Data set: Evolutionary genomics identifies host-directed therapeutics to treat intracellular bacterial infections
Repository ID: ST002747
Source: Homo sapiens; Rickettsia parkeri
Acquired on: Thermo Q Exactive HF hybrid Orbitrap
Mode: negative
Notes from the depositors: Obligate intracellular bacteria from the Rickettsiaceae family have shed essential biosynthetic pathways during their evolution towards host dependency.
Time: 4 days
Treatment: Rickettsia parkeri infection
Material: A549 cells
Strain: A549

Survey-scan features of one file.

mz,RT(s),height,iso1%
709.5534,341,3.4e5,-
783.5677,341,2.5e5,-
1494.1502,341,4.6e5,92
675.5073,341,3.8e5,-
786.3029,341,3.2e5,-
1521.1658,341,2.4e5,-
702.5454,342,7.6e5,56
790.2776,342,3.9e5,-
1390.0635,342,3.7e5,71
1480.1348,342,3.1e5,100
1464.8950,342,6.5e5,-
775.5435,342,5.4e5,-
679.5526,342,3.2e5,-
309.1732,342,3.0e5,-
228.9005,342,2.8e5,-
1438.8762,342,2.1e5,-
800.5460,342,2.1e5,-
710.5132,342,1.8e5,-
1489.0464,342,1.8e5,-
849.5883,343,5.0e5,-
1516.1098,343,4.5e5,85
1396.0172,343,8.3e5,73
941.6139,343,6.6e5,54
596.5271,343,5.8e5,37
744.5278,343,3.9e5,-
1464.0461,343,3.5e5,100
297.1529,343,3.5e5,-
1491.0958,343,2.2e5,-
775.6008,344,1.1e6,-
301.7942,344,1.0e6,-
703.5126,344,6.5e5,-
646.3194,344,5.2e5,-
1453.1105,344,3.0e5,-
908.5666,344,2.4e5,-
722.8680,344,8.2e5,50
722.1401,344,2.8e5,-
804.5179,344,2.7e5,-
378.2759,344,2.7e5,-
338.1975,344,2.2e5,-
785.5104,345,8.2e5,-
